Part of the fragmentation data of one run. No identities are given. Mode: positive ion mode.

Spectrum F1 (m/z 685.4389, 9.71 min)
- Low [≤ 4 %]: 121.106, 177.093, 227.179, 361.293, 461.237, 495.261, 665.625, 666.448, 683.296, 683.558
- Mid [4–15 %]: 227.202, 681.530, 682.542
- Top [> 50 %]: 685.437

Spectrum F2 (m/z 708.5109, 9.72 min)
- Mid [4–15 %]: 383.145, 551.336, 608.402
- High [15–50 %]: 251.050, 327.079, 439.203, 496.270, 552.334, 607.383, 607.413, 664.451, 665.468
- Top [> 50 %]: 495.264, 663.453

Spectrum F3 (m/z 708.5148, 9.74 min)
- Mid [4–15 %]: 311.287, 383.138, 687.484, 708.522
- High [15–50 %]: 251.045, 327.079, 439.213, 440.199, 496.283, 607.390, 664.450, 665.461
- Top [> 50 %]: 495.264, 663.449

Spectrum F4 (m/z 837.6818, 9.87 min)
- Low [≤ 4 %]: 285.272, 313.311, 327.288, 613.431, 819.695
- Mid [4–15 %]: 228.208, 256.237, 284.267, 312.296
- High [15–50 %]: 227.200, 255.231, 283.264, 311.295
- Top [> 50 %]: 837.683

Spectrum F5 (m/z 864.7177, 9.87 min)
- Mid [4–15 %]: 227.196, 311.292, 417.168, 444.193, 445.230, 446.213, 447.215, 460.228, 461.234, 593.293, 862.705
- High [15–50 %]: 255.233, 309.283
- Top [> 50 %]: 864.718

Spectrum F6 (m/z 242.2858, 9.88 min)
- High [15–50 %]: 213.239
- Top [> 50 %]: 242.284

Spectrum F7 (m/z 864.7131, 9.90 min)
- Mid [4–15 %]: 228.206, 445.207, 459.215, 460.222, 861.755
- High [15–50 %]: 256.236, 310.289, 311.294, 533.257, 593.275, 862.699
- Top [> 50 %]: 255.232, 309.280, 864.714

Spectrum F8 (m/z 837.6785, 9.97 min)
- Low [≤ 4 %]: 228.205, 256.237, 272.201, 284.269, 312.295, 497.363, 554.411, 833.686, 835.571
- Mid [4–15 %]: 227.200, 255.232, 283.264, 311.293
- Top [> 50 %]: 837.680

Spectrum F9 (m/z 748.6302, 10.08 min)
- Low [≤ 4 %]: 233.174, 257.242, 469.307, 745.571
- Mid [4–15 %]: 228.203, 731.591
- High [15–50 %]: 256.235, 284.267, 312.298
- Top [> 50 %]: 227.200, 255.232, 283.263, 311.294, 748.630

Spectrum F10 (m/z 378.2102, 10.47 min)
- Mid [4–15 %]: 140.997, 153.002, 165.033, 226.893, 288.879, 314.818, 314.856, 332.862, 333.150, 336.169, 353.179
- High [15–50 %]: 335.164, 356.197
- Top [> 50 %]: 355.191

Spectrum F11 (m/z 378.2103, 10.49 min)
- Mid [4–15 %]: 100.967, 130.977, 233.042, 268.839, 337.180, 351.159, 357.193, 375.218
- High [15–50 %]: 333.170, 335.169, 336.170, 353.181, 356.202
- Top [> 50 %]: 355.193

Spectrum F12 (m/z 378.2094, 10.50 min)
- Mid [4–15 %]: 138.983, 244.853, 309.139, 332.145, 332.855, 333.154, 336.798, 337.177, 351.178, 353.199
- High [15–50 %]: 336.177, 356.196
- Top [> 50 %]: 335.167, 355.194

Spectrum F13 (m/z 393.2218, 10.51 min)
- Mid [4–15 %]: 97.966, 213.020, 224.910, 256.882, 348.868
- High [15–50 %]: 254.884, 327.158, 329.181, 330.186, 345.196, 370.212, 371.189
- Top [> 50 %]: 347.188, 365.197

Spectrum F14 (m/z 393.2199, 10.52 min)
- High [15–50 %]: 149.022, 172.868, 197.022, 254.883, 256.884, 262.900, 325.150, 327.180, 329.176, 348.188, 365.188, 370.207, 371.188
- Top [> 50 %]: 347.186

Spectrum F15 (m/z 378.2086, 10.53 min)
- Mid [4–15 %]: 140.999, 151.992, 160.991, 165.038, 175.018, 332.871
- High [15–50 %]: 184.995, 333.165, 335.166, 336.169, 337.186, 353.193, 356.195
- Top [> 50 %]: 355.195

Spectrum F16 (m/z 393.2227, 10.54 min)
- Mid [4–15 %]: 138.984, 144.997, 151.017, 165.034, 307.132, 366.193, 370.201
- High [15–50 %]: 272.896, 325.153, 327.167, 329.175, 348.192, 365.193
- Top [> 50 %]: 347.188

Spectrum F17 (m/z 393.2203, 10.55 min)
- Mid [4–15 %]: 113.966, 141.003, 192.999, 198.898, 254.889, 256.884, 305.125, 307.132, 312.142, 345.193
- High [15–50 %]: 327.163, 348.193, 365.199
- Top [> 50 %]: 347.189

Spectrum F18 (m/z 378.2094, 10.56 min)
- Mid [4–15 %]: 141.004, 227.207, 258.871, 288.876, 291.857, 314.853, 332.861, 354.177, 354.816
- High [15–50 %]: 335.165, 337.185, 353.177, 356.197
- Top [> 50 %]: 355.195

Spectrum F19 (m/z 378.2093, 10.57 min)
- Mid [4–15 %]: 151.992, 165.035, 184.017, 226.897, 330.827, 331.137, 333.157, 336.175, 337.179, 357.191
- High [15–50 %]: 335.167, 353.189, 356.196
- Top [> 50 %]: 355.194

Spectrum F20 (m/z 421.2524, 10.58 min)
- High [15–50 %]: 115.962, 144.992, 155.010, 226.895, 335.172, 337.181, 353.179, 354.184, 356.202, 357.208, 371.751
- Top [> 50 %]: 355.194, 375.223, 393.233

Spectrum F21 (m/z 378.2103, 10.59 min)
- Mid [4–15 %]: 151.021, 164.998, 165.037, 251.074, 314.857, 336.168, 339.181, 351.155, 353.187, 357.195
- High [15–50 %]: 335.165, 337.180, 356.194
- Top [> 50 %]: 355.193

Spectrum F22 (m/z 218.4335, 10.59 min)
- Top [> 50 %]: 113.963, 115.968, 127.978, 130.978, 131.972, 152.936, 165.012, 165.981, 177.984, 179.168, 182.961, 192.019, 194.992, 197.901

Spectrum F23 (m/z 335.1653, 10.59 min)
- Mid [4–15 %]: 134.984, 185.993, 282.889, 289.869, 309.141, 312.868
- High [15–50 %]: 191.052, 226.893, 227.201, 266.860, 286.877, 291.125, 333.150
- Top [> 50 %]: 335.164

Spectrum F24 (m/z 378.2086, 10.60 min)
- Mid [4–15 %]: 134.991, 174.003, 207.082, 329.827, 333.148, 336.166, 337.185, 351.164, 353.184, 354.176, 354.812
- High [15–50 %]: 356.199
- Top [> 50 %]: 335.167, 355.194

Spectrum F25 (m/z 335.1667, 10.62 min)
- Mid [4–15 %]: 97.965, 205.036, 208.906, 253.892, 286.881
- High [15–50 %]: 134.991, 138.983, 221.018, 226.894, 266.858, 276.872, 282.888, 333.149
- Top [> 50 %]: 335.171

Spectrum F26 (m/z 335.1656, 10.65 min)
- Mid [4–15 %]: 113.060, 146.984, 150.967, 226.897, 274.877, 281.874, 288.885, 291.115, 296.856, 307.148
- High [15–50 %]: 253.851, 282.886, 333.153
- Top [> 50 %]: 335.166

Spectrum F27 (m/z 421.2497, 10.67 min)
- High [15–50 %]: 172.869, 226.891, 297.117, 304.796, 358.219, 359.306, 370.297, 373.227, 376.218, 378.222, 393.229
- Top [> 50 %]: 355.190, 357.218, 375.223

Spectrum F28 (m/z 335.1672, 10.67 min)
- Mid [4–15 %]: 91.044, 192.915, 267.081, 333.205
- High [15–50 %]: 138.986, 227.047, 227.201, 246.802, 271.866, 281.881, 282.888, 333.148
- Top [> 50 %]: 226.892, 335.171

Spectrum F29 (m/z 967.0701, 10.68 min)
- Mid [4–15 %]: 168.010, 247.940, 250.911, 266.918, 321.936, 411.933, 431.958, 453.944, 523.672, 784.204, 849.861, 862.299
- High [15–50 %]: 923.014
- Top [> 50 %]: 922.013

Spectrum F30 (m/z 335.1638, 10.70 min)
- High [15–50 %]: 161.990, 165.974, 200.030, 226.892, 227.197, 264.065, 266.855, 271.099, 287.877, 289.882, 306.863, 328.181, 333.147
- Top [> 50 %]: 335.166

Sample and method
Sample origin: Homo sapiens
Mass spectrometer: maXis
Method: maXis QTOF LC-MS
Dataset: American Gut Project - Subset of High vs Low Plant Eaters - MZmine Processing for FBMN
